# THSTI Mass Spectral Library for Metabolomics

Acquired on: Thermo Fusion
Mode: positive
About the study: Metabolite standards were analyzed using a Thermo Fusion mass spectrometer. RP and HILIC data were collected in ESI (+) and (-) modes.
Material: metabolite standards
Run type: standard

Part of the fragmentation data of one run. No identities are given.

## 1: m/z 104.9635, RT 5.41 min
<peaks>
m/z=91.0577, I=100
m/z=95.0168, I=22
m/z=96.9960, I=16
m/z=81.0011, I=15
m/z=95.0498, I=5
m/z=93.0373, I=5
m/z=79.0216, I=4
m/z=90.9483, I=3
</peaks>

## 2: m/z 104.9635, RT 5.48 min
<peaks>
m/z=91.0577, I=100
m/z=96.9960, I=20
m/z=81.0010, I=18
m/z=95.0168, I=17
m/z=95.0500, I=14
m/z=93.0373, I=7
m/z=90.9484, I=3
m/z=68.9504, I=3
m/z=71.0514, I=3
</peaks>

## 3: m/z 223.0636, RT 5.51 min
<peaks>
m/z=173.5267, I=100
m/z=173.5173, I=60
m/z=196.8932, I=15
m/z=64.7443, I=14
m/z=62.2487, I=14
m/z=219.0645, I=14
m/z=72.3709, I=14
m/z=215.2298, I=14
m/z=52.4196, I=14
m/z=65.8711, I=14
</peaks>

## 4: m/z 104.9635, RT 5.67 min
<peaks>
m/z=91.0576, I=100
m/z=95.0168, I=21
m/z=96.9960, I=21
m/z=93.0374, I=19
m/z=81.0009, I=8
m/z=95.0499, I=8
m/z=60.9223, I=4
m/z=63.9173, I=3
</peaks>

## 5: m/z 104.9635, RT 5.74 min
<peaks>
m/z=91.0582, I=100
m/z=95.0168, I=21
m/z=96.9960, I=18
m/z=81.0008, I=9
m/z=93.0373, I=7
m/z=95.0499, I=5
m/z=74.0517, I=3
m/z=87.9599, I=3
</peaks>

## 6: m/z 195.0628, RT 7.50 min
<peaks>
m/z=91.9564, I=100
m/z=135.0453, I=72
m/z=119.9513, I=43
m/z=84.9604, I=40
m/z=107.0501, I=21
m/z=189.2117, I=16
m/z=149.0463, I=15
m/z=66.9781, I=15
m/z=61.0008, I=14
m/z=86.9569, I=12
</peaks>

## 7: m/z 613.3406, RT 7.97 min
<peaks>
m/z=613.3406, I=100
m/z=419.2253, I=6
m/z=565.6838, I=5
m/z=254.2322, I=5
m/z=116.1541, I=5
m/z=220.8650, I=5
m/z=251.2193, I=5
m/z=450.4933, I=5
</peaks>

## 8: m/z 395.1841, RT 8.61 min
<peaks>
m/z=164.0181, I=100
m/z=162.1115, I=65
m/z=118.0134, I=53
m/z=146.0075, I=49
m/z=162.0222, I=30
m/z=160.1157, I=24
m/z=248.1139, I=20
m/z=116.0168, I=19
m/z=130.0502, I=19
m/z=163.0259, I=17
</peaks>

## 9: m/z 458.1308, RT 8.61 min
<peaks>
m/z=458.1316, I=100
m/z=340.0499, I=23
m/z=265.0180, I=9
m/z=213.0239, I=6
m/z=296.0610, I=5
m/z=231.0348, I=4
m/z=322.0409, I=4
m/z=307.1084, I=4
m/z=273.1579, I=4
m/z=333.1233, I=3
</peaks>

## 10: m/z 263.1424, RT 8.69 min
<peaks>
m/z=84.9600, I=100
m/z=192.9123, I=54
m/z=174.9015, I=44
m/z=210.9224, I=10
m/z=165.1484, I=9
m/z=201.7937, I=9
m/z=154.1216, I=9
</peaks>

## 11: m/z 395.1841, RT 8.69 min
<peaks>
m/z=164.0180, I=100
m/z=162.1115, I=63
m/z=118.0126, I=49
m/z=146.0076, I=48
m/z=162.0224, I=33
m/z=160.1169, I=24
m/z=130.0511, I=22
m/z=144.0126, I=20
m/z=163.0266, I=20
m/z=116.0174, I=19
</peaks>

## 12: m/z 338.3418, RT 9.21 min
<peaks>
m/z=279.0908, I=100
m/z=297.1013, I=45
m/z=97.1020, I=18
m/z=261.0814, I=6
m/z=163.1260, I=5
m/z=267.2236, I=5
m/z=152.8577, I=5
m/z=51.0595, I=5
m/z=58.9384, I=5
m/z=219.0881, I=4
</peaks>

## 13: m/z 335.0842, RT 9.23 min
<peaks>
m/z=267.0971, I=100
m/z=307.0875, I=26
m/z=64.8955, I=6
m/z=143.0150, I=6
m/z=167.7909, I=5
m/z=250.2857, I=5
m/z=148.0596, I=5
m/z=62.8941, I=5
</peaks>

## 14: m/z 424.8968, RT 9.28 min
<peaks>
m/z=90.9770, I=100
m/z=220.9352, I=65
m/z=378.3998, I=11
m/z=386.1809, I=10
m/z=243.1866, I=9
m/z=77.9743, I=9
m/z=51.9803, I=9
m/z=66.9986, I=8
m/z=103.0990, I=8
m/z=145.9980, I=8
</peaks>

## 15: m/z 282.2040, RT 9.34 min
<peaks>
m/z=250.1781, I=100
m/z=134.0976, I=37
m/z=211.1368, I=12
m/z=240.1869, I=6
m/z=130.8388, I=6
m/z=211.0908, I=6
m/z=234.7903, I=6
m/z=191.1242, I=6
</peaks>

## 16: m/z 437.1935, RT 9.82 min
<peaks>
m/z=437.1976, I=100
m/z=303.1203, I=17
m/z=90.9775, I=2
m/z=361.1208, I=1
m/z=346.8259, I=1
m/z=131.0696, I=1
m/z=102.8791, I=1
m/z=338.6722, I=1
m/z=71.0399, I=1
</peaks>

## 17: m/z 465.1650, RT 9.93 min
<peaks>
m/z=465.1654, I=100
m/z=177.1099, I=1
m/z=62.9988, I=1
</peaks>

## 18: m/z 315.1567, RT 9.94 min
<peaks>
m/z=84.9603, I=100
m/z=56.9065, I=61
m/z=248.8888, I=56
m/z=257.2563, I=56
m/z=225.0132, I=54
</peaks>

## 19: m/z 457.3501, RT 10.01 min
<peaks>
m/z=457.3504, I=100
m/z=209.8401, I=3
m/z=173.8925, I=3
</peaks>

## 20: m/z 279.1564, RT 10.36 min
<peaks>
m/z=149.0235, I=100
m/z=219.0571, I=46
m/z=84.9605, I=20
m/z=158.9280, I=17
m/z=201.0469, I=15
m/z=176.9399, I=13
m/z=80.9486, I=9
m/z=204.9349, I=9
m/z=232.9300, I=9
m/z=186.9242, I=8
</peaks>

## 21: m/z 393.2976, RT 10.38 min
<peaks>
m/z=90.9773, I=100
m/z=385.3614, I=97
m/z=393.2988, I=94
m/z=322.2550, I=85
m/z=211.9916, I=82
m/z=92.8995, I=80
m/z=77.8945, I=78
m/z=66.0332, I=75
m/z=214.0484, I=73
</peaks>

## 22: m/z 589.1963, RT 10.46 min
<peaks>
m/z=589.1967, I=100
m/z=90.9772, I=11
m/z=220.9355, I=9
m/z=386.0343, I=6
m/z=386.0037, I=6
m/z=339.7603, I=6
m/z=76.0500, I=6
m/z=107.8850, I=6
m/z=578.7989, I=6
m/z=328.8848, I=6
</peaks>

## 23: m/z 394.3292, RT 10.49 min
<peaks>
m/z=232.9300, I=100
m/z=102.8714, I=93
m/z=150.8134, I=88
m/z=322.2541, I=85
m/z=301.8914, I=85
m/z=288.1026, I=81
</peaks>

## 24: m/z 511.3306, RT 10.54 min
<peaks>
m/z=203.0229, I=100
m/z=343.1796, I=90
m/z=185.0123, I=36
m/z=221.0334, I=27
m/z=325.1691, I=23
m/z=217.0385, I=9
m/z=361.1899, I=9
m/z=90.9768, I=8
m/z=344.1832, I=7
m/z=357.1942, I=7
</peaks>

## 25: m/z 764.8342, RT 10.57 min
<peaks>
m/z=288.9222, I=100
m/z=220.9348, I=40
m/z=90.9769, I=25
m/z=158.9653, I=6
m/z=226.9523, I=5
m/z=257.9138, I=4
m/z=541.5730, I=4
m/z=186.0404, I=4
m/z=716.1326, I=4
m/z=575.9607, I=3
</peaks>

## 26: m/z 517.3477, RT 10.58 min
<peaks>
m/z=449.3607, I=100
m/z=90.9775, I=17
m/z=309.2058, I=14
m/z=450.3661, I=7
m/z=158.9651, I=6
m/z=509.5167, I=4
m/z=396.4010, I=4
m/z=139.8535, I=3
</peaks>

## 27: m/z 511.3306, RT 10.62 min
<peaks>
m/z=203.0230, I=100
m/z=343.1797, I=88
m/z=185.0124, I=38
m/z=325.1690, I=28
m/z=221.0334, I=25
m/z=361.1906, I=11
m/z=217.0386, I=9
m/z=90.9770, I=8
m/z=344.1833, I=6
m/z=357.1951, I=5
</peaks>

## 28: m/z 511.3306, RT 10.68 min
<peaks>
m/z=203.0229, I=100
m/z=343.1795, I=83
m/z=185.0123, I=36
m/z=221.0336, I=31
m/z=325.1693, I=25
m/z=344.1837, I=8
m/z=217.0384, I=8
m/z=90.9769, I=7
m/z=361.1894, I=7
m/z=357.1949, I=6
</peaks>

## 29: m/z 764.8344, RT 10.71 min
<peaks>
m/z=288.9222, I=100
m/z=220.9350, I=33
m/z=90.9774, I=23
m/z=158.9652, I=14
m/z=386.1813, I=5
m/z=226.9526, I=5
m/z=386.2123, I=5
m/z=379.2214, I=5
m/z=523.5918, I=5
m/z=179.8514, I=4
</peaks>

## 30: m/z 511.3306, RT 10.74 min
<peaks>
m/z=203.0229, I=100
m/z=343.1797, I=83
m/z=185.0123, I=33
m/z=221.0334, I=26
m/z=325.1688, I=25
m/z=90.9768, I=13
m/z=361.1901, I=8
m/z=344.1825, I=7
m/z=217.0386, I=6
m/z=220.9348, I=6
</peaks>
